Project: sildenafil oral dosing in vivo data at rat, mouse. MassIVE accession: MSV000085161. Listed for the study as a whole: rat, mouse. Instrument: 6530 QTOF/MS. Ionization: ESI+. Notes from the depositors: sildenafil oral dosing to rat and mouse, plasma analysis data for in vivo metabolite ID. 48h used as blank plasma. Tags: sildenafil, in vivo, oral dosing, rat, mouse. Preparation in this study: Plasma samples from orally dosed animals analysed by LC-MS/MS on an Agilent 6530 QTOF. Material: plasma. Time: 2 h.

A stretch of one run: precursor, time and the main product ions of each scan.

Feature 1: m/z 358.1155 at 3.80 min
- dominant, 70-100%: 125.0931, 105.0689
- major, 30-70%: 228.1434, 220.9621, 177.0782, 147.0027, 138.9168, 135.1266, 126.9427, 120.8794, 107.9286, 107.0821, 100.0749
- minor, 10-30%: 298.1398, 280.9261, 258.8723, 253.1127, 238.8968, 220.9868, 218.1086, 213.1392, 206.8062, 183.0558, 171.0746, 156.8935, 148.9386, 147.9269, 145.1052, 145.0743, 137.0733, 136.9987, 135.0792, 134.9786, 123.0910, 117.0591, 111.0726

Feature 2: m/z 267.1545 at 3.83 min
- dominant, 70-100%: 116.9940, 105.0678
- major, 30-70%: 162.9910, 148.9119, 145.0646, 118.9199, 115.0525, 106.0250, 102.9383
- minor, 10-30%: 251.1504, 194.0192, 193.9804, 183.0879, 176.8788, 162.8978, 160.0859, 158.0896, 154.0618, 145.9345, 144.9149, 142.0737, 136.0924, 136.0585, 134.9804, 132.0838, 131.0517, 128.9755, 126.0481, 120.9681, 112.9497, 110.9551, 108.9571, 106.0689, 105.1088, 104.9822, 102.9703

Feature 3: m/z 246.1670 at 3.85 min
- dominant, 70-100%: 119.0866, 107.0800, 105.0685
- major, 30-70%: 135.0735, 118.0847, 117.0720, 115.0559, 114.9435, 111.0790, 109.0628, 107.1143, 103.0340, 102.9432, 100.9237
- minor, 10-30%: 188.1015, 187.0471, 165.1224, 160.1207, 156.8751, 152.8652, 147.1257, 140.9527, 137.0541, 134.0900, 133.0684, 130.0210, 128.0606, 127.0525, 126.9650, 115.9608, 115.0222, 114.9971, 113.9807, 110.9709, 107.0470, 100.0437

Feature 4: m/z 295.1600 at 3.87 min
- dominant, 70-100%: 100.9298
- major, 30-70%: 164.0249, 162.9041, 150.9537, 136.9316, 135.0786, 134.8861, 129.0685, 115.9552, 106.9604, 106.0613
- minor, 10-30%: 205.0629, 195.0803, 164.8309, 160.9728, 157.0993, 152.0345, 150.9958, 150.0938, 145.0663, 139.0040, 138.0568, 137.0160, 134.9082, 132.0458, 129.9271, 124.0768, 123.9952, 123.0905, 122.9475, 120.0716, 118.9191, 115.9924, 113.9543, 109.0584, 105.0668

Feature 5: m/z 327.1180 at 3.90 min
- dominant, 70-100%: 243.0145, 205.9653, 197.1014, 172.8564, 162.9781, 153.9039, 137.0014, 127.0497, 126.9610, 121.0685, 110.0693
- major, 30-70%: 256.1213, 245.8561, 240.9250, 227.8594, 222.0287, 206.0351, 197.1234, 195.0374, 194.1034, 192.9873, 184.9865, 172.9306, 162.0699, 156.0388, 154.9073, 150.9048, 149.0191, 124.0722, 115.0036, 114.0648, 113.9564, 109.0596, 109.0259, 107.0467, 107.0198

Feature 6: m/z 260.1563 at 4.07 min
- dominant, 70-100%: 186.1243, 147.0017, 127.0468, 123.0838, 121.0983, 109.1046, 105.0693
- major, 30-70%: 204.0986, 181.9827, 160.0436, 151.1158, 142.9931, 133.9265, 131.0784, 130.0757, 128.9655, 127.0774, 123.1183, 122.9369, 121.0599, 119.0800, 118.0893, 115.9856, 112.9618, 112.0730, 112.0382, 110.9831, 109.0614, 107.0842, 106.0758, 102.9495, 100.9307
- minor, 10-30%: 246.0585, 172.8566, 139.0679, 136.9315

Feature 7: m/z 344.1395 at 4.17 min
- dominant, 70-100%: 181.0456, 114.0650, 101.0270
- major, 30-70%: 191.0674, 183.9622, 178.9440, 174.9492, 162.9782, 140.9204, 140.1120, 138.0117, 137.1040, 131.0213, 130.1665, 122.9868, 120.0857, 119.0827, 118.0896, 115.0586, 111.0409, 100.0061
- minor, 10-30%: 265.0925, 256.0853, 241.0823, 219.1024, 168.0868, 163.1128, 163.0846, 163.0304, 147.0101, 146.8538, 141.0730, 138.9959, 138.0603, 134.0696, 125.0601

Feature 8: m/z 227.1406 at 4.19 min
- dominant, 70-100%: 100.9580, 100.9317
- major, 30-70%: 162.0982, 151.0690, 144.0787, 135.0748, 134.8928, 132.8948, 130.9941, 129.0646, 123.0758, 117.0611, 116.9975, 115.0452, 114.9484, 112.0551, 109.0778, 105.0742, 101.9537
- minor, 10-30%: 176.0204, 172.1042, 171.0188, 154.0877, 151.1046, 142.0943, 130.0717, 130.0385, 129.0976, 122.9321, 119.0634, 119.0194, 118.9281, 114.0285, 108.0576, 107.0826, 102.9523

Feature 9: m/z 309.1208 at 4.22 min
- dominant, 70-100%: 108.0778
- major, 30-70%: 178.8670, 175.1427, 174.8790, 173.9656, 172.9521, 169.1366, 167.0112, 162.8789, 161.0863, 152.0750, 151.0513, 148.0783, 147.0078, 138.9560, 137.0927, 136.9272, 136.0662, 131.9251, 125.0170, 123.1145, 123.0769, 121.0867, 109.0665, 108.9132
- minor, 10-30%: 246.7691, 202.9062, 195.1318, 195.0983, 188.8961, 187.9433, 153.0942, 148.1074, 138.0361, 127.1115, 111.0435

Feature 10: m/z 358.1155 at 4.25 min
- dominant, 70-100%: 125.0954
- major, 30-70%: 107.0844
- minor, 10-30%: 340.1369, 262.0836, 210.1067, 200.0948, 177.1290, 173.0937, 168.9421, 167.0140, 162.8277, 144.1125, 143.1073, 134.9765, 133.9279, 132.9653, 128.9627, 125.0537, 114.0379, 108.0879, 105.0710
- trace, 0-10%: 272.1329, 240.1566, 218.8514, 185.8811, 170.0575, 164.9484, 160.9100, 158.1018, 127.0613, 125.1524, 120.0034, 115.0532, 110.9884, 110.0636, 101.0901

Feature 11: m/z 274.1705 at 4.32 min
- dominant, 70-100%: 140.9496, 113.9604, 112.9642, 107.0830, 105.0720
- major, 30-70%: 221.9609, 216.0623, 178.1319, 175.0718, 172.9597, 171.1146, 163.0685, 160.0846, 153.0418, 151.1072, 148.8981, 146.9677, 142.0754, 138.9169, 136.9295, 135.0814, 135.0390, 126.9455, 123.0795, 119.0842, 118.9119, 111.0417, 108.0501, 107.9023, 102.9947, 101.0242, 100.9285
- minor, 10-30%: 213.1101, 171.0901, 119.1042, 101.0541

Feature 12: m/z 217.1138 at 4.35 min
- dominant, 70-100%: 160.1084, 146.0912, 130.0622, 121.0754, 118.9184, 116.9248, 102.0291, 101.0175
- major, 30-70%: 158.0896, 141.0596, 138.0895, 129.0830, 125.0539, 123.0775, 116.9764, 111.0782, 107.0963, 106.0567, 105.0651, 103.0256, 100.9361
- minor, 10-30%: 200.1029, 193.0379, 159.0570, 158.1255, 140.9480, 138.1422, 125.0929, 121.1103, 119.9129, 117.0711, 110.8841, 109.0644, 106.0815, 103.0738, 100.9589

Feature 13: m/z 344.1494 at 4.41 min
- dominant, 70-100%: 180.0519, 140.9128, 123.0772, 114.0705, 102.0834, 101.0240
- major, 30-70%: 241.1045, 206.0284, 198.0955, 189.0922, 187.8719, 181.0430, 174.9685, 165.0549, 159.1164, 157.9704, 153.0016, 137.0884, 129.0694, 128.0472, 126.0504, 124.0846, 123.1077, 123.0463, 114.9725, 114.9564, 113.0691, 111.0363, 107.0880, 107.0363
- minor, 10-30%: 216.1128, 181.0776, 144.0770, 138.1084, 130.0724, 125.9695

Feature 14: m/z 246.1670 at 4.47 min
- dominant, 70-100%: 107.0833, 107.0460
- major, 30-70%: 217.0635, 172.9429, 169.0468, 153.0442, 138.0709, 133.9131, 123.0760, 122.9068, 118.0807, 116.9709, 115.0004, 113.9608, 109.0623, 106.0737, 101.9385, 100.9339
- minor, 10-30%: 169.0880, 160.0982, 153.0838, 138.0929, 133.9728, 133.1004, 130.9222, 129.0722, 127.0674, 123.1036, 122.9400, 120.0761, 117.0676, 116.0591, 115.0391, 109.1183, 107.1172, 102.0270

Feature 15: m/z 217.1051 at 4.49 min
- dominant, 70-100%: 183.0494
- major, 30-70%: 162.0853, 140.0429, 131.0669, 105.0687
- minor, 10-30%: 192.0842, 172.1069, 160.1068, 155.0577, 147.0942, 138.0253, 135.1069, 132.0752, 131.1056, 130.0827, 124.9328, 123.0750, 122.9471, 121.1124, 114.9566, 108.0552, 106.0746, 102.9626, 101.9545, 100.9402
- trace, 0-10%: 132.1458, 131.9648, 131.9261, 130.1099, 128.0547, 127.1024, 126.9236, 121.0739, 105.1102, 102.0038

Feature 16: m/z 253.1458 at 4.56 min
- dominant, 70-100%: 123.0809, 116.9904, 105.0694
- major, 30-70%: 182.0658, 148.8298, 124.0859, 121.0611, 119.0852, 119.0560, 119.0086, 117.9939, 110.0567, 108.0562, 107.0796
- minor, 10-30%: 192.9928, 190.8239, 183.0535, 163.0817, 160.0951, 154.9708, 150.1056, 148.0540, 136.9904, 136.9721, 136.0192, 131.0524, 125.0365, 119.1097, 118.9080, 116.0592, 113.9639, 112.0434, 109.9778, 109.0895, 108.0883, 103.0551

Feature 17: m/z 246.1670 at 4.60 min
- dominant, 70-100%: 107.0862, 105.0683, 100.9256
- major, 30-70%: 147.1212, 144.0820, 123.1122, 122.9409, 119.0815, 118.0877, 114.9601, 103.0526, 102.9931
- minor, 10-30%: 244.0595, 192.0747, 175.9198, 168.0776, 144.9069, 142.9013, 136.8905, 135.0764, 134.8900, 131.9253, 128.0286, 120.9520, 120.0791, 118.9153, 117.0751, 112.9678, 109.1226, 109.0639, 109.0165, 108.9679, 108.9085, 108.0833, 105.1223, 100.9523

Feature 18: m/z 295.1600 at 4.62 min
- dominant, 70-100%: 170.8834, 118.9185
- major, 30-70%: 252.1368, 207.0710, 206.0503, 176.1020, 168.9243, 168.0506, 163.9899, 160.0906, 138.0524, 136.9305, 136.1044, 136.0835, 133.0908, 130.8668, 121.0413, 120.0845, 111.0450, 105.0750, 103.0513, 101.0115
- minor, 10-30%: 206.0780, 202.8813, 188.9612, 177.0961, 156.0953, 146.0863, 138.9794, 133.0655, 132.0448, 118.9725, 108.0734, 103.9791, 103.9495, 103.0760

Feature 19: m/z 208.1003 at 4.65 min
- dominant, 70-100%: 120.0791, 103.0558
- minor, 10-30%: 102.9956, 102.0288
- trace, 0-10%: 156.0852, 141.0760, 136.0684, 134.8896, 134.0878, 130.8756, 121.0810, 119.0798, 116.9825, 115.0515, 111.0754, 105.0317, 104.0606, 103.9957, 103.1291, 101.9645

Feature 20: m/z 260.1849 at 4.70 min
- dominant, 70-100%: 174.9411, 123.0796
- major, 30-70%: 188.0399, 165.0504, 160.0403, 151.0712, 137.1242, 137.0919, 137.0024, 136.9218, 130.8650, 129.9487, 129.0837, 122.9403, 122.0641, 121.9497, 121.0635, 118.9153, 118.0790, 114.9920, 111.0469, 107.0823, 105.0644, 100.9656, 100.9286
- minor, 10-30%: 243.0841, 165.0710, 144.0961, 132.9228, 131.0111, 129.9669, 129.1147, 116.9728, 113.0538, 107.9271, 101.0095

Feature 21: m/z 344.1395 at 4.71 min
- dominant, 70-100%: 101.0220
- major, 30-70%: 327.7711, 182.8821, 174.9521, 173.0040, 172.9836, 162.9111, 148.0849, 136.9289, 131.9537, 125.0587, 114.0625
- minor, 10-30%: 287.7395, 278.1039, 229.1671, 229.1347, 228.7902, 226.0672, 225.1116, 222.9654, 207.0581, 196.0753, 191.0921, 186.9975, 169.0641, 162.9376, 147.0876, 145.0167, 134.9707, 131.0906, 128.9428, 125.9165, 125.0924, 120.8639, 118.9152, 105.0668

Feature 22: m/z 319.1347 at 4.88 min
- dominant, 70-100%: 213.1032
- major, 30-70%: 241.1006, 240.0821, 226.0669, 225.0679, 212.0967, 192.0764, 172.9864, 161.0890, 153.0582, 148.9871, 146.0669, 136.0787, 134.0997, 124.0017, 111.0507
- minor, 10-30%: 256.1192, 247.1316, 223.8418, 214.0896, 209.0987, 197.0781, 184.0932, 183.0904, 176.9716, 169.0707, 168.0818, 165.0629, 161.1251, 158.0647, 156.0015, 144.0867, 143.0553, 142.0711, 139.0258, 105.0684

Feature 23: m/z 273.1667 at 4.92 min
- dominant, 70-100%: 172.9527
- major, 30-70%: 190.8519, 144.9550, 140.1112, 129.0139, 123.0542, 120.9604, 119.0824, 117.0617, 115.9862, 114.9493, 113.9605, 113.0816, 113.0534, 111.0439, 105.0673
- minor, 10-30%: 186.1147, 175.9047, 158.9788, 152.9049, 146.9535, 140.9515, 134.0719, 131.0360, 131.0129, 125.0074, 121.1023, 115.0353, 112.0471, 111.0794, 109.0730, 108.9887, 108.9667, 106.0688, 104.9343, 101.0120

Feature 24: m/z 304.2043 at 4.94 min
- dominant, 70-100%: 194.9639, 119.0866
- major, 30-70%: 173.0137, 168.0673, 160.1148, 149.0986, 144.1012, 129.0758, 118.9394, 111.8702, 109.0612, 105.0715
- minor, 10-30%: 216.0994, 196.9820, 196.9570, 196.8021, 188.0583, 182.8991, 162.0845, 162.0582, 161.0690, 160.0672, 148.9802, 144.9841, 144.9139, 138.9619, 131.0840, 130.1369, 119.0189, 117.0723, 115.0708, 113.9893, 107.0798, 106.0718, 101.0616, 100.9305

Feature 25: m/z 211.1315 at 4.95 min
- dominant, 70-100%: 183.0617, 155.0881, 141.0680, 131.9297, 110.0653, 109.0634, 107.9609, 103.0520
- major, 30-70%: 167.0851, 167.0616, 141.1036, 140.9590, 140.0489, 135.0236, 134.8869, 125.0729, 123.0769, 122.9507, 121.0639, 120.0456, 116.9911, 116.0665, 115.0718, 108.0794, 107.9862, 107.0849, 105.0672
- minor, 10-30%: 171.1064, 158.0694, 141.1836, 140.0770, 135.0469, 124.1185, 121.0020, 118.0820, 110.1038

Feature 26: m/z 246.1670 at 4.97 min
- dominant, 70-100%: 132.0827, 118.0638
- major, 30-70%: 170.0664, 130.0689, 117.0642, 115.0513, 111.0657, 107.0877, 105.0701
- minor, 10-30%: 188.0989, 170.0185, 160.0896, 159.0925, 158.0680, 149.0892, 147.1164, 145.0925, 143.0600, 142.0638, 137.0575, 135.0863, 133.0835, 132.1391, 128.9389, 123.1186, 120.0882, 116.0455, 112.9716, 109.0610, 108.0938, 108.0769, 103.0529, 103.0041, 101.9699, 100.9530, 100.9252

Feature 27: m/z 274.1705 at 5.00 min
- dominant, 70-100%: 144.9600, 118.9226, 113.9612
- major, 30-70%: 175.9135, 172.9472, 140.9481, 134.8913, 117.0685, 112.9692, 105.0647
- minor, 10-30%: 246.0934, 226.1195, 186.9123, 185.0922, 175.9396, 175.0730, 174.9523, 174.1288, 171.1089, 160.0746, 148.9209, 147.9276, 144.0739, 139.0738, 135.0057, 133.0923, 131.0832, 128.9391, 123.0852, 122.9396, 121.0958, 119.0808, 109.0991, 108.0577, 105.1005, 100.9336

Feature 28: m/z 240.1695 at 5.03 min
- dominant, 70-100%: 156.0786, 110.0972, 105.0715
- major, 30-70%: 206.0409, 197.1084, 167.0718, 156.1109, 155.0754, 146.0724, 142.8889, 141.0633, 140.0905, 140.0484, 136.9394, 130.0345, 122.9328, 121.0616, 120.9486, 119.0538, 118.9226, 117.0586, 116.9885, 112.1064, 111.9826, 111.0977, 111.0689, 109.0600, 108.0833, 107.9735, 107.0783, 105.0952, 103.0553, 100.9675, 100.9392
- minor, 10-30%: 112.9629, 111.0402

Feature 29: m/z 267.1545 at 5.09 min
- dominant, 70-100%: 136.9382, 131.0854
- major, 30-70%: 202.9188, 193.0610, 159.0688, 151.0835, 134.1023, 133.9847, 128.9404, 125.0838, 119.0837, 119.0094, 118.0572, 116.9961, 109.0189, 106.0838, 106.0602, 103.0480
- minor, 10-30%: 164.0773, 162.0887, 161.0933, 152.9072, 151.0527, 140.9167, 134.8918, 133.1324, 133.0952, 128.0686, 124.0543, 118.9183, 115.0160, 114.9918, 109.9700, 109.0419, 108.9611, 105.0721

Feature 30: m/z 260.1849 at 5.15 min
- dominant, 70-100%: 235.0657, 147.0776, 114.9592, 113.9671, 109.0749
- major, 30-70%: 176.1418, 172.9361, 171.0953, 163.1076, 160.1071, 147.1112, 145.1056, 137.0846, 129.0743, 123.0786, 122.9449, 121.0995, 116.0683, 115.0006, 112.0486, 111.0368, 108.9117, 107.0445, 105.0681, 104.9102, 100.9602, 100.9314
- minor, 10-30%: 205.0351, 138.9637, 129.0970, 124.0884, 118.9444, 117.0687, 116.9698, 101.0812, 101.0562

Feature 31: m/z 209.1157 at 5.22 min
- dominant, 70-100%: 134.8902, 134.0927, 105.0313, 102.9951
- major, 30-70%: 163.1205, 157.1068, 154.0877, 132.0701, 123.1051, 123.0859, 123.0508, 122.0964, 121.0703, 116.0591, 111.0902, 101.9706
- minor, 10-30%: 198.7908, 177.9932, 176.9242, 166.0588, 163.1564, 150.8764, 145.1113, 139.0539, 136.0791, 135.0398, 128.1464, 123.9790, 120.9433, 120.0869, 119.9852, 118.9295, 110.0627, 109.0583, 105.0800, 103.0417

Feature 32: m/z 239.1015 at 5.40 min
- dominant, 70-100%: 121.0990, 110.0981, 105.0707
- major, 30-70%: 195.0490, 166.0560, 155.1199, 126.1310, 123.0791, 121.0242, 120.9613, 116.9917, 111.0511, 102.0274
- minor, 10-30%: 194.0624, 192.2438, 192.0648, 180.1383, 158.9151, 148.1105, 141.0398, 140.0571, 134.8940, 129.0776, 125.0654, 124.9513, 119.0289, 115.0641, 113.0352, 111.0858, 110.9826, 110.0629, 108.9726, 108.0477, 107.0839, 102.0592, 100.9384

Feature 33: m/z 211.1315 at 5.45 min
- dominant, 70-100%: 109.0589, 105.0743
- major, 30-70%: 156.0762, 139.0423, 134.8852, 130.9013, 130.0607, 129.0759, 117.0695, 111.0480, 110.0984, 109.0779, 107.0461
- minor, 10-30%: 200.8135, 166.0613, 158.0562, 149.1550, 149.1050, 141.1066, 134.9588, 134.1145, 131.0766, 131.0415, 130.9732, 124.0701, 120.9124, 119.0814, 118.0619, 110.1208, 110.0665, 107.0864, 106.0748, 105.1384, 105.0268, 104.9641, 102.9889

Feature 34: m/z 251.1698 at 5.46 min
- dominant, 70-100%: 136.9298, 135.0794, 131.9303, 102.9841
- major, 30-70%: 176.0578, 161.0917, 159.0773, 153.0771, 152.9010, 147.0714, 146.0945, 135.1236, 117.0767, 116.9921, 108.9628, 106.0574, 105.0621, 104.1100, 104.0614, 102.0353
- minor, 10-30%: 214.8697, 188.8121, 178.0009, 149.0698, 141.0685, 138.9243, 134.8922, 119.0863, 119.0074, 118.0905, 117.9886, 117.0436, 115.0581, 114.9665, 114.9388, 103.0200

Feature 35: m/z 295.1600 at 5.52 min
- dominant, 70-100%: 202.9072
- major, 30-70%: 211.1285, 202.9471, 193.1035, 177.1160, 166.9858, 164.1224, 160.9586, 151.0426, 149.9068, 136.9225, 136.0727, 130.0245, 123.0764, 120.9668, 118.9221, 108.0409
- minor, 10-30%: 265.3328, 197.9517, 188.1472, 182.9081, 181.0338, 164.8340, 150.9081, 149.9338, 148.0045, 140.9058, 135.1248, 135.0065, 133.9075, 124.0365, 123.0415, 121.0984, 113.9691, 111.9284, 109.0620

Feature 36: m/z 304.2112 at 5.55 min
- dominant, 70-100%: 123.0711, 109.0696
- major, 30-70%: 148.9701, 132.0710, 128.0444, 121.0430, 107.0860, 101.0536
- minor, 10-30%: 246.1076, 222.0494, 201.9588, 191.1216, 189.9912, 182.9523, 178.0104, 176.8807, 176.0692, 154.0662, 151.1106, 150.9414, 140.9507, 136.9170, 134.0944, 132.1287, 131.0807, 123.1333, 122.9686, 121.0980, 116.8763, 115.0484, 114.9543, 110.0744, 108.0527, 106.0832, 105.0760, 100.9304

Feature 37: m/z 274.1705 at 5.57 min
- dominant, 70-100%: 172.9526
- major, 30-70%: 147.1158, 144.9577, 130.0628, 113.0606, 107.0949
- minor, 10-30%: 174.9547, 170.0643, 163.0785, 156.0224, 154.8981, 154.0838, 151.1103, 150.9178, 150.0793, 148.9084, 141.0693, 140.9564, 140.1099, 139.9602, 139.0673, 133.0914, 133.0619, 127.0756, 126.0536, 123.1112, 120.9728, 118.9193, 118.0871, 116.0774, 112.0514, 111.9615, 111.0776, 109.0690, 108.9709, 100.9240

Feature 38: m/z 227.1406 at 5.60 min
- dominant, 70-100%: 100.9311
- major, 30-70%: 197.0509, 109.0602, 105.0665, 100.9502
- minor, 10-30%: 195.0635, 155.0705, 152.8997, 144.9564, 142.0737, 135.0762, 128.0654, 124.9318, 123.0792, 122.9601, 122.0657, 120.9545, 119.0862, 118.9242, 117.0683, 115.0561, 114.9508, 107.0789, 107.0423, 106.0691, 106.0246, 102.9765, 102.9440, 100.9813
- trace, 0-10%: 132.8845, 129.0677, 122.0126, 121.0940, 111.0454, 101.9676, 101.0095

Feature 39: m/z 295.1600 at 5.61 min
- dominant, 70-100%: 152.9020
- major, 30-70%: 235.0848, 193.1302, 191.0304, 189.0563, 171.1051, 147.0801, 142.9903, 142.9625, 141.0762, 139.0358, 137.0635, 136.9374, 134.8937, 133.9106, 130.9918, 123.0746, 109.1010, 109.0598, 109.0062, 107.0293
- minor, 10-30%: 173.0637, 172.2085, 172.1364, 170.9360, 161.1064, 158.9335, 152.0904, 151.0306, 135.0813, 134.1035, 119.0039, 116.9588, 111.9661, 109.1274, 107.0920

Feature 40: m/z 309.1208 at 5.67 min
- dominant, 70-100%: 136.9177, 118.0874, 113.9722, 105.0670
- major, 30-70%: 283.1273, 221.8134, 204.9111, 196.1528, 196.1214, 189.0185, 188.0301, 184.8977, 160.0673, 158.9729, 138.0502, 133.9200, 125.0805, 125.0639, 123.0689, 122.0819, 121.0792, 120.9527, 117.0747, 116.9944, 113.9473, 111.0778, 111.0403, 110.0863, 103.0648
- minor, 10-30%: 303.0986, 197.1245, 163.0930, 148.9254, 127.0471, 106.0639, 100.9830
